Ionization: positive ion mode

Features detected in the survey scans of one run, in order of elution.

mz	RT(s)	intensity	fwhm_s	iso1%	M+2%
185.984	405	1.7e1	8	-	-
211.426	406	1.0e1	7	-	-
144.958	406	9.2e0	11	-	-
100.961	408	2.3e1	11	-	-
155.002	408	2.0e1	13	-	-
126.968	408	1.8e1	6	-	-
260.879	408	1.2e1	6	-	-
114.962	409	2.8e1	14	-	-
184.927	409	2.0e1	21	-	-
189.923	409	1.2e1	7	-	-
142.989	410	2.8e1	8	-	-
281.051	410	1.4e1	5	-	-
112.516	410	1.1e1	7	-	-
223.063	410	7.1e0	9	-	-
184.922	411	2.5e1	18	-	-
181.923	411	2.4e1	16	-	-
102.009	411	1.2e1	7	-	-
263.890	411	1.0e1	16	-	-
155.968	412	1.2e1	17	-	-
578.162	413	2.2e1	5	-	-
525.244	414	2.7e1	12	-	-
581.166	414	2.5e1	7	-	-
124.957	414	1.6e1	15	-	-
313.899	414	1.4e1	10	-	-
144.963	414	1.4e1	8	-	-
110.979	414	1.2e1	17	-	-
583.165	414	1.0e1	9	-	-
111.522	414	1.0e1	10	-	-
149.023	414	9.1e0	17	-	-
622.193	415	2.6e1	6	-	-
435.112	415	2.5e1	14	-	-
156.989	415	1.6e1	9	-	-
359.089	415	1.4e1	5	-	-
101.056	415	1.0e1	9	-	-
433.106	415	9.1e0	10	-	-
127.040	416	1.3e1	6	-	-
178.989	417	2.5e1	10	-	-
149.934	417	1.9e1	23	-	-
103.964	417	1.4e1	5	-	-
185.923	418	1.9e1	23	-	-
255.854	418	6.1e0	11	-	-
449.090	419	2.8e1	9	-	-
133.930	419	1.1e1	13	-	-
244.883	419	8.1e0	10	-	-
128.953	420	2.9e1	36	-	-
124.961	420	1.8e1	14	-	-
142.966	421	1.8e1	7	-	-
116.971	421	1.4e1	17	-	-
119.957	422	2.1e1	42	-	-
261.845	422	9.1e0	9	-	-
149.025	422	6.1e0	8	-	-
241.188	422	5.1e0	9	-	-
100.641	422	4.6e0	11	-	-
181.929	424	1.7e1	8	-	-
159.962	424	1.7e1	22	-	-
154.964	425	2.9e1	9	-	-
243.885	426	2.5e1	12	-	-
223.067	426	7.1e0	13	-	-
142.990	428	2.3e1	7	-	-
112.956	429	3.0e1	33	-	-
291.885	429	1.5e1	9	-	-
149.989	429	6.1e0	6	-	-
135.972	431	2.2e1	8	-	-
100.095	431	7.1e0	5	-	-
158.002	432	2.1e1	32	-	-
176.957	432	7.9e0	7	-	-
121.953	432	5.1e0	7	-	-
435.119	433	2.0e1	9	-	-
245.882	433	1.5e1	14	-	-
118.967	433	1.4e1	7	-	-
161.967	433	1.2e1	17	-	-
163.041	434	2.8e1	6	-	-
181.926	434	2.2e1	11	-	-
182.964	435	2.9e1	14	-	-
102.506	435	1.8e1	36	-	-
153.125	435	1.0e1	8	-	-
252.860	435	9.1e0	16	-	-
396.228	436	1.9e1	7	-	-
109.968	436	1.9e1	36	-	-
127.038	436	1.6e1	21	-	-
155.004	436	1.3e1	7	-	-
432.108	436	1.2e1	9	-	-
100.956	437	2.1e1	12	-	-
476.133	437	1.0e1	11	-	-
185.926	438	2.5e1	15	-	-
111.517	438	2.1e1	3	-	-
142.965	438	1.6e1	8	-	-
133.931	438	8.1e0	7	-	-
142.991	439	2.3e1	12	-	-
149.936	439	1.9e1	14	-	-
295.885	439	1.1e1	8	-	-
341.881	439	9.7e0	10	-	-
101.176	439	4.1e0	8	-	-
116.970	440	1.7e1	7	-	-
103.964	440	1.2e1	6	-	-
263.887	440	1.1e1	7	-	-
201.008	440	1.0e1	7	-	-
264.962	440	8.2e0	8	-	-
281.044	441	1.1e1	5	-	-
437.112	442	1.5e1	10	-	-
